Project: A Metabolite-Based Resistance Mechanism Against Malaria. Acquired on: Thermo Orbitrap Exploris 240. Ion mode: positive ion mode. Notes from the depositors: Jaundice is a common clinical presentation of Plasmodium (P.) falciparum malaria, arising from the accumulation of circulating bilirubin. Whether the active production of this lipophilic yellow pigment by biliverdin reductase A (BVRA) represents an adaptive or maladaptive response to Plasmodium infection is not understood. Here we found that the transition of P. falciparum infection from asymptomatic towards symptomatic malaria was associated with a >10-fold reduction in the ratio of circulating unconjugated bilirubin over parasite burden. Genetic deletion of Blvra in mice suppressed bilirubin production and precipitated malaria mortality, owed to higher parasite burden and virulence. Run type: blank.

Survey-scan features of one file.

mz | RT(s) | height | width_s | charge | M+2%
440.3573 | 126 | 1.1e4 | 137 | - | -
228.1590 | 126 | 1.1e4 | 19 | - | -
438.3417 | 126 | 1.0e4 | 93 | - | -
399.2497 | 126 | 9.6e3 | 13 | - | -
255.2062 | 126 | 9.3e3 | 10 | - | -
86.0791 | 127 | 7.2e4 | 4 | - | -
146.0809 | 127 | 1.9e4 | 227 | - | -
268.1750 | 127 | 1.0e4 | 9 | - | -
203.1539 | 128 | 4.2e4 | 10 | - | -
112.0177 | 128 | 1.4e4 | 18 | - | -
183.1000 | 128 | 1.0e4 | 14 | - | -
477.3091 | 128 | 1.0e4 | 26 | - | -
248.1429 | 128 | 9.9e3 | 5 | - | -
135.1028 | 129 | 4.2e4 | 11 | - | -
248.1488 | 129 | 1.0e4 | 5 | - | -
246.2060 | 130 | 4.9e4 | 11 | - | -
188.9573 | 130 | 1.1e4 | 36 | - | -
496.3836 | 130 | 1.0e4 | 21 | - | -
171.1852 | 130 | 1.0e4 | 15 | - | -
255.1587 | 130 | 9.9e3 | 8 | - | -
318.2270 | 131 | 9.5e3 | 12 | - | -
259.1225 | 132 | 5.7e4 | 198 | - | -
394.3418 | 132 | 1.6e4 | 39 | - | -
332.3178 | 133 | 1.8e4 | 21 | - | -
308.2790 | 133 | 1.2e4 | 207 | - | -
263.0811 | 133 | 1.2e4 | 54 | - | -
290.1957 | 133 | 1.0e4 | 6 | - | -
133.1050 | 133 | 1.0e4 | 44 | - | -
296.1699 | 133 | 9.5e3 | 23 | - | -
192.9759 | 134 | 9.3e3 | 18 | - | -
270.1543 | 135 | 4.9e4 | 15 | - | -
327.0074 | 135 | 1.4e4 | 171 | - | -
284.1869 | 135 | 1.2e4 | 16 | - | -
330.2270 | 135 | 9.9e3 | 16 | - | -
394.3156 | 135 | 9.5e3 | 29 | - | -
269.2582 | 135 | 9.4e3 | 13 | - | -
275.1097 | 136 | 7.6e4 | 13 | - | -
253.1278 | 136 | 4.5e4 | 15 | - | -
119.0894 | 136 | 1.3e4 | 88 | - | -
340.2323 | 136 | 1.0e4 | 17 | - | -
393.2970 | 136 | 9.9e3 | 8 | - | -
199.1186 | 137 | 1.7e4 | 82 | - | -
260.1259 | 137 | 1.1e4 | 69 | - | -
298.1855 | 138 | 4.4e4 | 23 | - | -
291.0835 | 138 | 1.5e4 | 13 | - | -
454.3729 | 138 | 1.2e4 | 208 | - | -
167.0924 | 139 | 1.2e4 | 18 | - | -
502.8487 | 139 | 9.9e3 | 12 | - | -
99.0914 | 140 | 3.9e4 | 15 | - | -
332.3437 | 140 | 1.8e4 | 30 | - | -
284.1700 | 140 | 1.5e4 | 314 | - | -
197.1029 | 140 | 9.6e3 | 18 | - | -
214.1434 | 140 | 9.4e3 | 27 | - | -
126.1023 | 141 | 7.1e4 | 6 | - | -
86.0791 | 141 | 5.2e4 | 7 | - | -
112.0867 | 141 | 3.5e4 | 9 | - | -
170.0922 | 141 | 1.6e4 | 32 | - | -
96.0680 | 141 | 1.2e4 | 8 | - | -
168.0764 | 141 | 1.0e4 | 7 | - | -
396.3312 | 142 | 1.2e4 | 171 | - | -
218.1746 | 142 | 9.9e3 | 6 | - | -
139.0499 | 143 | 8.5e4 | 9 | - | -
90.9764 | 143 | 1.3e4 | 182 | - | -
314.2684 | 143 | 1.1e4 | 44 | - | -
172.1693 | 144 | 2.9e4 | 18 | - | -
144.0765 | 144 | 1.1e4 | 7 | - | -
484.3834 | 144 | 1.0e4 | 19 | - | -
192.1591 | 145 | 2.5e4 | 17 | - | -
156.1128 | 145 | 1.8e4 | 67 | - | -
252.1882 | 145 | 1.3e4 | 195 | - | -
74.0976 | 145 | 1.2e4 | 11 | - | -
601.4704 | 146 | 1.0e4 | 19 | - | -
274.1415 | 146 | 2.5e4 | 206 | - | -
327.2009 | 146 | 1.2e4 | 13 | - | -
242.1747 | 146 | 9.6e3 | 11 | - | -
332.3177 | 148 | 1.6e4 | 20 | - | -
585.3734 | 148 | 1.5e4 | 21 | - | -
268.1036 | 148 | 1.3e4 | 74 | - | -
273.1668 | 149 | 1.0e4 | 13 | - | -
284.9103 | 149 | 9.3e3 | 17 | - | -
87.0551 | 150 | 4.7e4 | 5 | - | -
156.0765 | 150 | 3.9e4 | 6 | - | -
119.0812 | 150 | 2.1e4 | 7 | - | -
293.1905 | 150 | 1.6e4 | 19 | - | -
163.0976 | 150 | 1.6e4 | 19 | - | -
166.0971 | 150 | 1.3e4 | 38 | - | -
188.1390 | 150 | 1.2e4 | 6 | - | -
81.0445 | 151 | 1.0e5 | 5 | - | -
103.0863 | 151 | 8.6e4 | 5 | - | -
113.0707 | 151 | 8.1e4 | 5 | - | -
112.0867 | 151 | 6.9e4 | 4 | - | -
99.0550 | 151 | 6.1e4 | 6 | - | -
153.1132 | 151 | 5.5e4 | 4 | - | -
86.0836 | 151 | 3.1e4 | 7 | - | -
130.0972 | 151 | 2.6e4 | 6 | - | -
68.0493 | 151 | 2.1e4 | 17 | - | -
101.1071 | 151 | 1.9e4 | 13 | - | -
86.0728 | 151 | 1.7e4 | 5 | - | -
546.3731 | 151 | 1.3e4 | 82 | - | -
96.0554 | 151 | 1.3e4 | 12 | - | -
